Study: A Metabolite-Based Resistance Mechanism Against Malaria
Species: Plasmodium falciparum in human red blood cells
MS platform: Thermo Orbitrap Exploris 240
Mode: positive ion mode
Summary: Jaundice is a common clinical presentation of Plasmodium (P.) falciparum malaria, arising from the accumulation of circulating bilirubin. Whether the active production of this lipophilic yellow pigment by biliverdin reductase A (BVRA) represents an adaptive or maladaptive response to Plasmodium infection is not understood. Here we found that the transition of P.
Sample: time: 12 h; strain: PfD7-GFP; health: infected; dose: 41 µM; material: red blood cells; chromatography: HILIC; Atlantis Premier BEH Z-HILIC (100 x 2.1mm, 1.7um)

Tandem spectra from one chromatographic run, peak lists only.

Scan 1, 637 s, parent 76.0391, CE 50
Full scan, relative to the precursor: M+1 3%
ProductMz	RA
47.853	7334
76.040	10000

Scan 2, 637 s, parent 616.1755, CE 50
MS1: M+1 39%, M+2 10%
ProductMz	RA
497.143	4402
498.149	8613
553.275	1331
557.163	8818
616.175	10000

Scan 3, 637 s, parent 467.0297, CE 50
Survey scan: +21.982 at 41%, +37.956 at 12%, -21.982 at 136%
ProductMz	RA
70.964	8198
100.476	9375
167.457	10000
212.184	8872
235.853	8379
329.414	8740

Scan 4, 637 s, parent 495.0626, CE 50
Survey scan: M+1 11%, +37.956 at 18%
ProductMz	RA
64.214	10000
155.053	8452
231.641	9604
281.178	9209

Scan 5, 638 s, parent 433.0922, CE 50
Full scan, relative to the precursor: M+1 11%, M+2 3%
ProductMz	RA
51.325	2008
55.387	2115
75.959	2000
104.012	2000
105.652	1754
106.670	2189
156.319	1901
365.106	10000

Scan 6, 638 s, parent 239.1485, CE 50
ProductMz	RA
67.893	2893
70.065	4852
88.076	8417
89.060	10000
131.118	8974
152.038	3657
221.215	2700

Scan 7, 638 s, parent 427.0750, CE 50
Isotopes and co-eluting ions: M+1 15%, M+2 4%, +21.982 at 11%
ProductMz	RA
74.898	2988
91.917	2502
98.975	10000
168.940	2642
178.034	2666
201.007	4995
243.017	5239

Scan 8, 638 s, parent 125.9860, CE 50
ProductMz	RA
59.340	5845
69.632	5037
70.581	5885
108.044	10000

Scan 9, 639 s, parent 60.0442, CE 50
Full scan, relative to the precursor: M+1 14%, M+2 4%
ProductMz	RA
42.034	249
43.018	3501
60.044	10000

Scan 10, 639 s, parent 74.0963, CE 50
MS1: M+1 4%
ProductMz	RA
46.065	1049
74.096	10000

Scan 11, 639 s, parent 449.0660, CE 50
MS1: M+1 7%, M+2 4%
ProductMz	RA
53.760	7739
60.357	6724
80.213	8140
94.500	7085
106.848	7490
166.962	10000
170.731	7134

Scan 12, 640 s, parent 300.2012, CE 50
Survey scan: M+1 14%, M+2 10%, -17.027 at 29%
ProductMz	RA
55.062	8760
86.078	8838
89.060	10000
236.983	8633
288.151	9766

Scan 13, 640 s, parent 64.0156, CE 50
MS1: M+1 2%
ProductMz	RA
48.185	10000

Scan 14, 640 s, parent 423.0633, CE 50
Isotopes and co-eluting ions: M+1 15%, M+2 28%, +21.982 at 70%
ProductMz	RA
54.623	5688
80.947	9590
100.306	6406
120.433	6855
136.418	5952
365.105	10000

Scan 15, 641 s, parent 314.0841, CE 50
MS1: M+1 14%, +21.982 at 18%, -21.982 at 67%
ProductMz	RA
52.725	8765
61.768	8184
66.590	9604
74.994	9150
104.651	10000

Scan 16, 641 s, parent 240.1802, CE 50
ProductMz	RA
73.029	9336
82.850	8379
182.754	8706
195.081	10000
197.185	9800
226.328	9263

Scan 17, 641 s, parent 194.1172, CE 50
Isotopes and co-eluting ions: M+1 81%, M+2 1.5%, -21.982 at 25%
ProductMz	RA
58.065	2471
107.049	2335
135.044	10000
194.117	5225

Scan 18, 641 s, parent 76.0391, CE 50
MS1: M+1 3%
ProductMz	RA
42.501	7964
46.206	10000

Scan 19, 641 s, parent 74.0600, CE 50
ProductMz	RA
46.065	10000
74.060	764

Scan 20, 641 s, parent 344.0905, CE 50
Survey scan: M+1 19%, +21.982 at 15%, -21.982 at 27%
ProductMz	RA
63.914	7075
128.086	7354
199.923	7461
241.037	6733
344.090	10000

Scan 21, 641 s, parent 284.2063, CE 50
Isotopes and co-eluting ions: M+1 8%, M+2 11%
ProductMz	RA
52.271	10000
86.360	9702
93.260	7104
139.742	9136

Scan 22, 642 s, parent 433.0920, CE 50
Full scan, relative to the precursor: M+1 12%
ProductMz	RA
52.452	9482
54.722	9805
58.718	9287
102.560	10000
119.217	9365

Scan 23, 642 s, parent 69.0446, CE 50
ProductMz	RA
42.236	1166
43.576	1163
44.199	1186
45.436	1075
51.129	1597
69.045	10000

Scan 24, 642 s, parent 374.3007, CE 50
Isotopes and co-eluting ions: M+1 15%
ProductMz	RA
78.905	8560
111.995	8374
183.904	9351
184.043	10000
225.271	8247

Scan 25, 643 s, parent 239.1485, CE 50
ProductMz	RA
62.083	3248
70.027	3059
70.065	4385
70.087	2913
88.076	3301
89.060	8522
95.028	3221
131.118	10000

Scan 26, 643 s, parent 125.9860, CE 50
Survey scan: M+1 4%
ProductMz	RA
45.030	2915
45.045	3218
108.044	10000

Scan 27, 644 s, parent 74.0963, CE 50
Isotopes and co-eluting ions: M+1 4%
ProductMz	RA
46.065	1039
74.096	10000

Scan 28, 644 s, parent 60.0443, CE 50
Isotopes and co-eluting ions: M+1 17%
ProductMz	RA
42.034	267
43.018	3677
60.044	10000

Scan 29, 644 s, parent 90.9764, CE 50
ProductMz	RA
45.869	9180
55.091	8862
70.656	10000
79.034	8843
81.600	9111

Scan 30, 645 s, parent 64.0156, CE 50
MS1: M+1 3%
ProductMz	RA
61.234	10000

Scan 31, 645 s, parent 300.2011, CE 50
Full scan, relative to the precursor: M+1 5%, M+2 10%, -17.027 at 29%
ProductMz	RA
100.652	8613
179.579	10000
193.398	7788
208.545	8057

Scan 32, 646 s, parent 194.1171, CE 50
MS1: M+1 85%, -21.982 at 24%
ProductMz	RA
58.065	2330
75.101	814
107.049	2961
135.044	10000
194.118	5542

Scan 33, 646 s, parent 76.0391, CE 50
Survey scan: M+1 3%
ProductMz	RA
50.706	8242
76.039	10000

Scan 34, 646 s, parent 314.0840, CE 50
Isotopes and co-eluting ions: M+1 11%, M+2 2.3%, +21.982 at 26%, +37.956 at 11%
ProductMz	RA
60.867	9282
168.975	10000
169.178	8130
307.669	8774

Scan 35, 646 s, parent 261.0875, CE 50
ProductMz	RA
134.144	8350
152.904	7959
177.032	7588
261.091	10000

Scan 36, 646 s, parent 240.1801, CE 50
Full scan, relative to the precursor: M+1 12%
ProductMz	RA
115.925	9310
161.962	10000
166.181	9714
182.825	9814

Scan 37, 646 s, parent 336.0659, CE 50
ProductMz	RA
81.173	8203
81.179	9199
88.305	10000
110.484	8765
153.923	7974
209.940	8540

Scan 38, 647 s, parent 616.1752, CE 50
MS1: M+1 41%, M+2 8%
ProductMz	RA
348.656	1221
468.102	1478
497.143	5547
498.149	9209
557.164	9009
616.180	10000

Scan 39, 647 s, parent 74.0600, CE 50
ProductMz	RA
46.065	10000
74.060	907

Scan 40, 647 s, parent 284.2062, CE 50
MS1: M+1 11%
ProductMz	RA
50.661	9888
55.418	9644
62.870	8926
77.450	9414
77.552	9727
88.505	8828
163.361	10000
190.374	9175

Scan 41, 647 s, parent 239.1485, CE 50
ProductMz	RA
70.065	5022
89.060	10000
131.118	8520
213.051	2808
217.854	2631

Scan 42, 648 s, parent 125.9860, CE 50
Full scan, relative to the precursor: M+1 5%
ProductMz	RA
42.081	4783
49.841	5078
84.959	6416
108.045	10000

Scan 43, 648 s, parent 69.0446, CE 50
ProductMz	RA
41.969	1006
63.122	1121
69.045	10000

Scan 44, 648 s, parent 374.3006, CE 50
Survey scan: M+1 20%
ProductMz	RA
56.174	9424
69.963	8271
108.986	10000
113.471	8745

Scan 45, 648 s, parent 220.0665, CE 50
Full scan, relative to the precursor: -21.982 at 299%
ProductMz	RA
78.515	6543
94.198	6294
106.164	6162
149.071	6548
152.588	6748
177.062	10000

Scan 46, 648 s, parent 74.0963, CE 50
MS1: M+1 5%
ProductMz	RA
46.065	1097
74.096	10000

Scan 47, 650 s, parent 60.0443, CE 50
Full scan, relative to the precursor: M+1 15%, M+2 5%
ProductMz	RA
42.034	163
42.968	98
43.018	3184
54.212	103
60.044	10000

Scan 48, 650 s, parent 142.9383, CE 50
ProductMz	RA
44.635	2556
50.031	2208
72.081	4849
78.561	2333
94.543	2437
100.112	10000

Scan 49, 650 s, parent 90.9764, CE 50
ProductMz	RA
50.177	9395
58.666	10000

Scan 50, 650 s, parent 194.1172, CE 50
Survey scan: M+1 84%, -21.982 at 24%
ProductMz	RA
58.065	2487
107.049	1949
135.044	10000
194.118	4946

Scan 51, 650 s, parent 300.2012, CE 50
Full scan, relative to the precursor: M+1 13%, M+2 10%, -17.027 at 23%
ProductMz	RA
51.935	9351
61.036	9697
94.992	10000
138.892	9253
